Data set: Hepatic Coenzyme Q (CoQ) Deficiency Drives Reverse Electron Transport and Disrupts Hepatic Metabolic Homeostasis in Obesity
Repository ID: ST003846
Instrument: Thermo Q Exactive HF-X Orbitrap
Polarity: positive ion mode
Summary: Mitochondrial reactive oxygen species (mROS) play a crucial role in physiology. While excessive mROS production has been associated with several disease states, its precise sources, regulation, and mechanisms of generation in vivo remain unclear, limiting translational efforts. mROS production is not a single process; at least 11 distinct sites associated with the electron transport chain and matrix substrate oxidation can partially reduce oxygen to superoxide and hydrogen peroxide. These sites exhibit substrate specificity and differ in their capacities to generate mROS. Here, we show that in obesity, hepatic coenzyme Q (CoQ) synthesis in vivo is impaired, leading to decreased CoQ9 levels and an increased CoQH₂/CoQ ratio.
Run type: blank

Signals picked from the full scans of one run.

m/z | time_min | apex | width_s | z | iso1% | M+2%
154.134 | 14.40 | 1.3e4 | 14 | - | - | -
317.115 | 14.42 | 1.7e4 | 149 | - | - | -
196.145 | 14.42 | 1.7e4 | 22 | - | - | -
241.105 | 14.42 | 1.4e4 | 39 | - | - | -
95.061 | 14.42 | 1.4e4 | 11 | - | - | -
317.979 | 14.42 | 1.3e4 | 20 | - | - | -
121.085 | 14.42 | 1.2e4 | 28 | - | - | -
120.983 | 14.42 | 1.2e4 | 16 | - | - | -
282.052 | 14.45 | 1.4e4 | 35 | - | - | -
111.040 | 14.45 | 1.4e4 | 12 | - | - | -
299.971 | 14.45 | 1.2e4 | 7 | - | - | -
302.869 | 14.47 | 2.6e4 | 82 | - | - | -
293.209 | 14.47 | 1.5e4 | 74 | - | - | -
193.132 | 14.47 | 1.1e4 | 28 | - | - | -
188.958 | 14.49 | 1.5e4 | 15 | - | - | -
188.092 | 14.49 | 1.3e4 | 26 | - | - | -
245.046 | 14.49 | 1.3e4 | 35 | - | - | -
170.093 | 14.49 | 1.1e4 | 13 | - | - | -
148.095 | 14.49 | 1.1e4 | 15 | - | - | -
106.958 | 14.51 | 1.9e4 | 123 | - | - | -
520.334 | 14.51 | 1.5e4 | 34 | - | - | -
224.128 | 14.51 | 1.4e4 | 26 | - | - | -
183.102 | 14.54 | 1.1e4 | 11 | - | - | -
145.015 | 14.56 | 2.1e4 | 36 | - | - | -
352.910 | 14.56 | 1.7e4 | 157 | - | - | -
303.903 | 14.56 | 1.4e4 | 22 | - | - | -
112.087 | 14.56 | 1.4e4 | 41 | - | - | -
341.016 | 14.56 | 1.2e4 | 19 | - | - | -
187.004 | 14.58 | 2.0e4 | 176 | - | - | -
226.108 | 14.58 | 1.9e4 | 9 | - | - | -
114.070 | 14.58 | 1.5e4 | 22 | - | - | -
200.201 | 14.58 | 1.3e4 | 15 | - | - | -
167.107 | 14.58 | 1.3e4 | 16 | - | - | -
97.065 | 14.58 | 1.3e4 | 15 | - | - | -
393.210 | 14.58 | 1.2e4 | 18 | - | - | -
325.144 | 14.58 | 1.2e4 | 26 | - | - | -
272.186 | 14.58 | 1.1e4 | 23 | - | - | -
225.196 | 14.60 | 1.5e4 | 22 | - | - | -
189.998 | 14.60 | 1.4e4 | 16 | - | - | -
219.186 | 14.60 | 1.4e4 | 23 | - | - | -
262.192 | 14.60 | 1.2e4 | 39 | - | - | -
158.081 | 14.60 | 1.1e4 | 11 | - | - | -
275.258 | 14.60 | 1.0e4 | 12 | - | - | -
110.072 | 14.63 | 1.6e4 | 91 | - | - | -
291.087 | 14.63 | 1.4e4 | 12 | - | - | -
215.126 | 14.63 | 1.2e4 | 27 | - | - | -
246.912 | 14.63 | 9.9e3 | 7 | - | - | -
179.126 | 14.65 | 2.6e4 | 106 | - | - | -
106.066 | 14.65 | 1.8e4 | 44 | - | - | -
126.092 | 14.65 | 1.4e4 | 82 | - | - | -
450.844 | 14.67 | 1.7e4 | 55 | - | - | -
227.176 | 14.67 | 1.7e4 | 139 | - | - | -
186.186 | 14.67 | 1.6e4 | 14 | - | - | -
431.165 | 14.67 | 1.4e4 | 7 | - | - | -
130.098 | 14.67 | 1.2e4 | 11 | - | - | -
219.037 | 14.67 | 1.1e4 | 10 | - | - | -
396.905 | 14.67 | 1.0e4 | 18 | - | - | -
303.929 | 14.70 | 1.4e4 | 12 | - | - | -
263.101 | 14.70 | 1.4e4 | 18 | - | - | -
245.079 | 14.70 | 1.1e4 | 8 | - | - | -
410.852 | 14.72 | 1.8e4 | 91 | - | - | -
75.101 | 14.72 | 1.6e4 | 140 | - | - | -
204.016 | 14.72 | 1.5e4 | 11 | - | - | -
254.947 | 14.72 | 1.1e4 | 30 | - | - | -
155.107 | 14.72 | 1.1e4 | 13 | - | - | -
241.006 | 14.72 | 9.9e3 | 11 | - | - | -
344.114 | 14.74 | 1.9e4 | 51 | - | - | -
118.123 | 14.74 | 1.4e4 | 16 | - | - | -
299.971 | 14.74 | 1.1e4 | 11 | - | - | -
90.056 | 14.74 | 1.1e4 | 19 | - | - | -
187.945 | 14.74 | 9.9e3 | 11 | - | - | -
302.206 | 14.76 | 2.2e4 | 118 | - | - | -
102.034 | 14.76 | 2.2e4 | 49 | - | - | -
318.976 | 14.76 | 1.2e4 | 21 | - | - | -
382.301 | 14.79 | 1.8e4 | 142 | - | - | -
114.069 | 14.79 | 1.5e4 | 11 | - | - | -
125.071 | 14.79 | 1.4e4 | 23 | - | - | -
236.128 | 14.79 | 1.4e4 | 24 | - | - | -
346.132 | 14.79 | 1.2e4 | 18 | - | - | -
222.080 | 14.79 | 1.2e4 | 7 | - | - | -
183.033 | 14.79 | 1.0e4 | 18 | - | - | -
425.215 | 14.79 | 9.9e3 | 8 | - | - | -
275.095 | 14.83 | 1.9e4 | 49 | - | - | -
241.105 | 14.83 | 1.7e4 | 7 | - | - | -
353.267 | 14.83 | 1.4e4 | 9 | - | - | -
172.989 | 14.83 | 1.2e4 | 8 | - | - | -
145.015 | 14.85 | 2.2e4 | 23 | - | - | -
207.150 | 14.85 | 1.5e4 | 53 | - | - | -
97.065 | 14.85 | 1.4e4 | 21 | - | - | -
80.989 | 14.85 | 1.3e4 | 33 | - | - | -
201.019 | 14.85 | 1.2e4 | 13 | - | - | -
214.896 | 14.88 | 1.8e4 | 139 | - | - | -
227.036 | 14.88 | 1.6e4 | 48 | - | - | -
280.887 | 14.88 | 1.4e4 | 11 | - | - | -
183.063 | 14.88 | 1.3e4 | 13 | - | - | -
147.013 | 14.88 | 1.1e4 | 45 | - | - | -
307.028 | 14.88 | 1.0e4 | 17 | - | - | -
136.950 | 14.90 | 2.2e4 | 64 | - | - | -
112.087 | 14.90 | 1.5e4 | 20 | - | - | -
275.258 | 14.90 | 1.4e4 | 13 | - | - | -
209.102 | 14.90 | 1.2e4 | 9 | - | - | -
70.066 | 14.90 | 1.2e4 | 11 | - | - | -
137.984 | 14.92 | 3.8e4 | 130 | - | - | -
121.029 | 14.92 | 1.4e4 | 16 | - | - | -
211.192 | 14.92 | 1.3e4 | 5 | - | - | -
468.894 | 14.92 | 1.3e4 | 10 | - | - | -
252.207 | 14.92 | 1.2e4 | 22 | - | - | -
146.081 | 14.92 | 1.2e4 | 5 | - | - | -
176.983 | 14.92 | 1.1e4 | 27 | - | - | -
192.888 | 14.94 | 3.9e4 | 139 | - | - | -
165.103 | 14.94 | 2.5e4 | 355 | - | - | -
123.041 | 14.94 | 2.0e4 | 101 | - | - | -
153.101 | 14.94 | 1.6e4 | 25 | - | - | -
293.209 | 14.94 | 1.6e4 | 24 | - | - | -
250.178 | 14.94 | 1.2e4 | 9 | - | - | -
142.086 | 14.96 | 9.0e3 | 13 | - | - | -
111.040 | 14.99 | 1.7e4 | 16 | - | - | -
143.082 | 14.99 | 1.6e4 | 8 | - | - | -
183.102 | 14.99 | 1.5e4 | 9 | - | - | -
114.069 | 14.99 | 1.5e4 | 23 | - | - | -
318.901 | 14.99 | 1.4e4 | 26 | - | - | -
188.958 | 14.99 | 1.3e4 | 11 | - | - | -
212.165 | 14.99 | 1.2e4 | 13 | - | - | -
135.081 | 14.99 | 1.1e4 | 10 | - | - | -
219.037 | 15.01 | 1.4e4 | 13 | - | - | -
187.945 | 15.01 | 1.0e4 | 9 | - | - | -
189.998 | 15.03 | 2.1e4 | 21 | - | - | -
122.970 | 15.03 | 1.5e4 | 28 | - | - | -
154.134 | 15.03 | 1.4e4 | 21 | - | - | -
278.938 | 15.03 | 1.3e4 | 25 | - | - | -
101.985 | 15.03 | 1.2e4 | 10 | - | - | -
118.123 | 15.03 | 1.0e4 | 8 | - | - | -
211.181 | 15.05 | 1.7e4 | 69 | - | - | -
178.142 | 15.05 | 1.5e4 | 23 | - | - | -
172.989 | 15.05 | 1.4e4 | 22 | - | - | -
520.333 | 15.05 | 1.3e4 | 21 | - | - | -
401.174 | 15.05 | 1.3e4 | 22 | - | - | -
209.115 | 15.05 | 1.2e4 | 16 | - | - | -
84.045 | 15.05 | 1.0e4 | 10 | - | - | -
322.848 | 15.07 | 3.6e4 | 85 | - | - | -
188.000 | 15.07 | 3.0e4 | 108 | - | - | -
133.080 | 15.07 | 2.1e4 | 6 | - | - | -
375.099 | 15.07 | 2.0e4 | 58 | - | - | -
277.201 | 15.07 | 1.6e4 | 20 | - | - | -
394.956 | 15.07 | 1.3e4 | 13 | - | - | -
179.036 | 15.09 | 2.7e4 | 22 | - | - | -
263.985 | 15.09 | 1.6e4 | 41 | - | - | -
336.153 | 15.09 | 1.6e4 | 16 | - | - | -
399.347 | 15.09 | 1.5e4 | 34 | - | - | -
185.081 | 15.09 | 1.4e4 | 49 | - | - | -
345.002 | 15.09 | 1.4e4 | 25 | - | - | -
98.995 | 15.09 | 1.3e4 | 24 | - | - | -
81.521 | 15.09 | 1.1e4 | 8 | - | - | -
196.145 | 15.11 | 1.3e4 | 35 | - | - | -
241.105 | 15.11 | 1.2e4 | 16 | - | - | -
130.098 | 15.11 | 1.1e4 | 16 | - | - | -
178.961 | 15.13 | 2.6e4 | 190 | - | - | -
250.942 | 15.13 | 2.5e4 | 32 | - | - | -
252.940 | 15.13 | 1.9e4 | 53 | - | - | -
186.186 | 15.13 | 1.5e4 | 34 | - | - | -
120.983 | 15.13 | 1.5e4 | 10 | - | - | -
223.116 | 15.13 | 1.5e4 | 34 | - | - | -
154.086 | 15.13 | 1.2e4 | 19 | - | - | -
239.082 | 15.16 | 1.3e4 | 116 | - | - | -
152.127 | 15.16 | 1.3e4 | 13 | - | - | -
197.130 | 15.18 | 2.0e4 | 46 | - | - | -
303.903 | 15.18 | 1.8e4 | 21 | - | - | -
139.112 | 15.18 | 1.4e4 | 9 | - | - | -
166.055 | 15.18 | 1.4e4 | 9 | - | - | -
195.074 | 15.20 | 1.7e4 | 113 | - | - | -
293.103 | 15.20 | 1.0e4 | 12 | - | - | -
133.080 | 15.22 | 1.6e4 | 16 | - | - | -
218.896 | 15.22 | 1.6e4 | 13 | - | - | -
444.932 | 15.24 | 1.8e4 | 90 | - | - | -
282.052 | 15.24 | 1.6e4 | 19 | - | - | -
85.052 | 15.24 | 1.5e4 | 8 | - | - | -
322.898 | 15.27 | 1.6e4 | 28 | - | - | -
242.175 | 15.27 | 1.6e4 | 17 | - | - | -
224.128 | 15.27 | 1.4e4 | 21 | - | - | -
316.083 | 15.27 | 1.1e4 | 13 | - | - | -
386.890 | 15.29 | 3.7e4 | 110 | - | - | -
166.052 | 15.29 | 2.7e4 | 43 | - | - | -
195.173 | 15.29 | 1.9e4 | 99 | - | - | -
297.953 | 15.29 | 1.9e4 | 66 | - | - | -
239.217 | 15.29 | 1.4e4 | 17 | - | - | -
101.985 | 15.29 | 1.3e4 | 5 | - | - | -
84.912 | 15.29 | 9.6e3 | 5 | - | - | -
170.926 | 15.31 | 2.8e4 | 25 | - | - | -
254.947 | 15.31 | 1.7e4 | 24 | - | - | -
156.979 | 15.33 | 3.2e4 | 105 | - | - | -
226.108 | 15.33 | 1.6e4 | 22 | - | - | -
153.074 | 15.33 | 1.4e4 | 49 | - | - | -
153.101 | 15.33 | 1.4e4 | 16 | - | - | -
211.192 | 15.33 | 1.3e4 | 17 | - | - | -
299.971 | 15.35 | 2.9e4 | 25 | - | - | -
168.150 | 15.35 | 1.8e4 | 69 | - | - | -
113.071 | 15.35 | 1.7e4 | 63 | - | - | -
184.972 | 15.35 | 1.5e4 | 9 | - | - | -
281.921 | 15.38 | 2.5e4 | 86 | - | - | -
147.992 | 15.38 | 2.1e4 | 40 | - | - | -
219.037 | 15.38 | 2.1e4 | 43 | - | - | -
144.998 | 15.38 | 1.4e4 | 15 | - | - | -
212.936 | 15.40 | 4.0e4 | 35 | - | - | -
167.049 | 15.40 | 3.1e4 | 50 | - | - | -
274.975 | 15.40 | 2.9e4 | 16 | - | - | -
181.974 | 15.40 | 2.2e4 | 43 | - | - | -
404.835 | 15.40 | 2.2e4 | 23 | - | - | -
168.063 | 15.40 | 2.1e4 | 29 | - | - | -
444.827 | 15.40 | 1.4e4 | 25 | - | - | -
298.937 | 15.42 | 3.7e4 | 22 | - | - | -
378.960 | 15.42 | 3.6e4 | 24 | - | - | -
195.018 | 15.42 | 3.5e4 | 29 | - | - | -
321.953 | 15.42 | 3.0e4 | 29 | - | - | -
204.901 | 15.42 | 2.2e4 | 21 | - | - | -
232.965 | 15.42 | 2.2e4 | 16 | - | - | -
187.945 | 15.42 | 2.0e4 | 24 | - | - | -
160.000 | 15.42 | 1.9e4 | 16 | - | - | -
231.981 | 15.42 | 1.8e4 | 17 | - | - | -
142.998 | 15.42 | 1.8e4 | 37 | - | - | -
159.970 | 15.42 | 1.8e4 | 119 | - | - | -
316.002 | 15.42 | 1.7e4 | 9 | - | - | -
302.197 | 15.42 | 1.5e4 | 24 | - | - | -
339.963 | 15.42 | 1.4e4 | 7 | - | - | -
143.082 | 15.42 | 1.3e4 | 17 | - | - | -
212.986 | 15.42 | 1.2e4 | 15 | - | - | -
233.960 | 15.42 | 1.1e4 | 11 | - | - | -
241.050 | 15.45 | 4.1e4 | 22 | - | - | -
99.971 | 15.45 | 3.8e4 | 45 | - | - | -
115.087 | 15.45 | 3.0e4 | 44 | - | - | -
256.926 | 15.45 | 2.8e4 | 27 | - | - | -
145.014 | 15.45 | 2.6e4 | 91 | - | - | -
496.957 | 15.45 | 2.0e4 | 11 | - | - | -
263.985 | 15.45 | 2.0e4 | 16 | - | - | -
246.912 | 15.45 | 2.0e4 | 46 | - | - | -
478.908 | 15.45 | 1.9e4 | 11 | - | - | -
321.940 | 15.45 | 1.9e4 | 17 | - | - | -
338.863 | 15.45 | 1.8e4 | 14 | - | - | -
133.076 | 15.45 | 1.5e4 | 28 | - | - | -
460.964 | 15.45 | 1.2e4 | 16 | - | - | -
303.929 | 15.47 | 3.4e4 | 14 | - | - | -
215.950 | 15.47 | 3.2e4 | 19 | - | - | -
146.081 | 15.47 | 1.6e4 | 158 | - | - | -
190.954 | 15.47 | 1.6e4 | 16 | - | - | -
402.922 | 15.49 | 3.6e4 | 28 | - | - | -
204.016 | 15.49 | 3.5e4 | 21 | - | - | -
301.950 | 15.49 | 3.4e4 | 19 | - | - | -
174.113 | 15.49 | 3.3e4 | 36 | - | - | -
182.026 | 15.49 | 3.1e4 | 26 | - | - | -
144.951 | 15.49 | 3.1e4 | 101 | - | - | -
201.019 | 15.49 | 2.7e4 | 20 | - | - | -
380.873 | 15.49 | 2.6e4 | 17 | - | - | -
438.915 | 15.49 | 2.6e4 | 17 | - | - | -
396.905 | 15.49 | 2.4e4 | 32 | - | - | -
237.028 | 15.49 | 2.4e4 | 18 | - | - | -
163.112 | 15.49 | 2.3e4 | 267 | - | - | -
80.989 | 15.49 | 2.2e4 | 25 | - | - | -
252.144 | 15.49 | 1.9e4 | 61 | - | - | -
130.098 | 15.49 | 1.7e4 | 16 | - | - | -
277.950 | 15.49 | 1.7e4 | 14 | - | - | -
273.991 | 15.49 | 1.6e4 | 12 | - | - | -
99.056 | 15.49 | 1.4e4 | 28 | - | - | -
98.995 | 15.49 | 1.4e4 | 11 | - | - | -
146.948 | 15.49 | 1.3e4 | 9 | - | - | -
137.071 | 15.49 | 1.2e4 | 14 | - | - | -
420.971 | 15.51 | 3.7e4 | 15 | - | - | -
157.029 | 15.51 | 3.7e4 | 49 | - | - | -
239.128 | 15.51 | 2.4e4 | 44 | - | - | -
146.165 | 15.51 | 2.3e4 | 33 | - | - | -
420.866 | 15.51 | 2.2e4 | 24 | - | - | -
395.196 | 15.51 | 2.2e4 | 24 | - | - | -
462.877 | 15.51 | 2.2e4 | 17 | - | - | -
486.838 | 15.51 | 2.0e4 | 30 | - | - | -
275.971 | 15.51 | 1.8e4 | 17 | - | - | -
165.022 | 15.51 | 1.8e4 | 66 | - | - | -
87.092 | 15.51 | 1.8e4 | 38 | - | - | -
232.062 | 15.51 | 1.7e4 | 22 | - | - | -
145.097 | 15.51 | 1.7e4 | 36 | - | - | -
95.061 | 15.51 | 1.5e4 | 28 | - | - | -
200.059 | 15.51 | 1.5e4 | 20 | - | - | -
120.983 | 15.51 | 1.5e4 | 15 | - | - | -
401.174 | 15.51 | 1.5e4 | 9 | - | - | -
182.024 | 15.53 | 3.6e4 | 72 | - | - | -
166.087 | 15.53 | 3.0e4 | 81 | - | - | -
97.065 | 15.53 | 2.6e4 | 133 | - | - | -
210.080 | 15.53 | 2.2e4 | 23 | - | - | -
132.102 | 15.53 | 2.2e4 | 130 | - | - | -
145.015 | 15.53 | 2.0e4 | 9 | - | - | -
123.081 | 15.53 | 1.6e4 | 42 | - | - | -
200.043 | 15.53 | 1.5e4 | 35 | - | - | -
114.055 | 15.53 | 1.5e4 | 7 | - | - | -
141.066 | 15.53 | 1.3e4 | 13 | - | - | -
136.062 | 15.56 | 4.0e4 | 359 | - | - | -
194.103 | 15.56 | 3.9e4 | 15 | - | - | -
255.182 | 15.56 | 2.4e4 | 12 | - | - | -
189.058 | 15.56 | 2.3e4 | 90 | - | - | -
190.108 | 15.56 | 2.1e4 | 122 | - | - | -
403.151 | 15.56 | 2.1e4 | 99 | - | - | -
124.059 | 15.56 | 2.0e4 | 154 | - | - | -
170.081 | 15.56 | 2.0e4 | 64 | - | - | -
80.050 | 15.56 | 1.9e4 | 265 | - | - | -
114.069 | 15.56 | 1.8e4 | 41 | - | - | -
176.983 | 15.56 | 1.8e4 | 47 | - | - | -
118.123 | 15.56 | 1.3e4 | 31 | - | - | -
226.108 | 15.58 | 2.5e4 | 36 | - | - | -
90.056 | 15.58 | 2.5e4 | 27 | - | - | -
572.237 | 15.58 | 2.5e4 | 47 | - | - | -
72.045 | 15.58 | 1.2e4 | 15 | - | - | -
330.098 | 15.60 | 3.8e4 | 142 | - | - | -
346.132 | 15.60 | 2.7e4 | 41 | - | - | -
265.035 | 15.60 | 2.2e4 | 91 | - | - | -
167.107 | 15.60 | 2.0e4 | 153 | - | - | -
205.035 | 15.60 | 1.9e4 | 71 | - | - | -
154.087 | 15.60 | 1.6e4 | 77 | - | - | -
124.076 | 15.60 | 1.4e4 | 37 | - | - | -
202.108 | 15.60 | 1.2e4 | 15 | - | - | -
172.133 | 15.60 | 1.1e4 | 11 | - | - | -
457.162 | 15.62 | 3.1e4 | 74 | - | - | -
431.166 | 15.62 | 2.8e4 | 43 | - | - | -
303.087 | 15.62 | 2.3e4 | 161 | - | - | -
216.036 | 15.62 | 1.9e4 | 135 | - | - | -
336.153 | 15.62 | 1.6e4 | 79 | - | - | -
200.201 | 15.62 | 1.5e4 | 46 | - | - | -
182.082 | 15.65 | 2.6e4 | 73 | - | - | -
147.113 | 15.65 | 2.3e4 | 90 | - | - | -
148.097 | 15.65 | 1.4e4 | 36 | - | - | -
528.199 | 15.67 | 2.3e4 | 61 | - | - | -
408.180 | 15.67 | 2.3e4 | 40 | - | - | -
138.055 | 15.67 | 1.9e4 | 345 | - | - | -
363.164 | 15.67 | 1.6e4 | 21 | - | - | -
141.091 | 15.67 | 1.4e4 | 98 | - | - | -
223.116 | 15.67 | 1.3e4 | 23 | - | - | -
643.273 | 15.67 | 1.2e4 | 14 | - | - | -
136.076 | 15.67 | 1.2e4 | 44 | - | - | -
117.103 | 15.69 | 3.2e4 | 235 | - | - | -
170.097 | 15.69 | 1.9e4 | 390 | - | - | -
191.074 | 15.71 | 2.4e4 | 146 | - | - | -
135.081 | 15.71 | 1.8e4 | 134 | - | - | -
237.011 | 15.71 | 1.4e4 | 7 | - | - | -
282.052 | 15.73 | 3.4e4 | 73 | - | - | -
275.095 | 15.73 | 2.1e4 | 110 | - | - | -
133.080 | 15.73 | 1.7e4 | 291 | - | - | -
193.123 | 15.73 | 1.6e4 | 7 | - | - | -
324.148 | 15.73 | 1.4e4 | 44 | - | - | -
301.950 | 15.73 | 1.2e4 | 9 | - | - | -
222.074 | 15.73 | 1.1e4 | 7 | - | - | -
150.113 | 15.73 | 9.8e3 | 9 | - | - | -
325.144 | 15.76 | 1.8e4 | 141 | - | - | -
332.953 | 15.76 | 1.6e4 | 9 | - | - | -
297.023 | 15.78 | 3.4e4 | 117 | - | - | -
132.965 | 15.78 | 3.1e4 | 122 | - | - | -
616.177 | 15.78 | 1.8e4 | 78 | - | - | -
155.107 | 15.78 | 1.7e4 | 52 | - | - | -
349.075 | 15.78 | 1.5e4 | 14 | - | - | -
158.081 | 15.78 | 1.3e4 | 31 | - | - | -
116.096 | 15.80 | 1.3e4 | 27 | - | - | -
360.026 | 15.80 | 1.2e4 | 17 | - | - | -
331.002 | 15.80 | 1.1e4 | 15 | - | - | -
168.102 | 15.80 | 9.3e3 | 7 | - | - | -
155.071 | 15.82 | 3.8e4 | 154 | - | - | -
292.127 | 15.82 | 2.5e4 | 134 | - | - | -
199.108 | 15.85 | 1.3e4 | 29 | - | - | -
94.066 | 15.85 | 1.2e4 | 16 | - | - | -
239.082 | 15.85 | 9.8e3 | 9 | - | - | -
121.029 | 15.87 | 1.6e4 | 37 | - | - | -
156.102 | 15.87 | 1.4e4 | 23 | - | - | -
107.086 | 15.87 | 1.4e4 | 138 | - | - | -
227.176 | 15.87 | 1.4e4 | 33 | - | - | -
118.123 | 15.87 | 1.3e4 | 12 | - | - | -
172.133 | 15.87 | 1.1e4 | 7 | - | - | -
96.081 | 15.89 | 3.2e4 | 170 | - | - | -
221.090 | 15.89 | 2.4e4 | 194 | - | - | -
399.347 | 15.89 | 1.9e4 | 31 | - | - | -
302.103 | 15.89 | 1.5e4 | 15 | - | - | -
130.087 | 15.91 | 3.3e4 | 156 | - | - | -
344.114 | 15.91 | 2.0e4 | 154 | - | - | -
114.114 | 15.91 | 1.6e4 | 28 | - | - | -
224.128 | 15.91 | 1.5e4 | 46 | - | - | -
245.046 | 15.91 | 1.4e4 | 28 | - | - | -
274.942 | 15.91 | 1.4e4 | 20 | - | - | -
200.009 | 15.91 | 1.4e4 | 12 | - | - | -
131.071 | 15.91 | 1.2e4 | 11 | - | - | -
111.117 | 15.91 | 1.2e4 | 18 | - | - | -
153.101 | 15.91 | 1.1e4 | 13 | - | - | -
241.006 | 15.93 | 3.5e4 | 127 | - | - | -
245.079 | 15.93 | 2.7e4 | 151 | - | - | -
185.081 | 15.93 | 2.1e4 | 158 | - | - | -
278.106 | 15.93 | 2.1e4 | 354 | - | - | -
266.106 | 15.93 | 2.1e4 | 103 | - | - | -
87.092 | 15.93 | 1.9e4 | 17 | - | - | -
182.118 | 15.93 | 1.7e4 | 277 | - | - | -
291.087 | 15.93 | 1.5e4 | 15 | - | - | -
401.073 | 15.93 | 1.3e4 | 32 | - | - | -
111.081 | 15.93 | 1.0e4 | 8 | - | - | -
283.045 | 15.96 | 4.1e4 | 107 | - | - | -
114.069 | 15.96 | 2.0e4 | 89 | - | - | -
185.118 | 15.96 | 1.4e4 | 19 | - | - | -
237.011 | 15.96 | 1.3e4 | 17 | - | - | -
272.941 | 15.96 | 1.3e4 | 14 | - | - | -
275.258 | 15.96 | 1.2e4 | 13 | - | - | -
279.012 | 15.98 | 2.1e4 | 106 | - | - | -
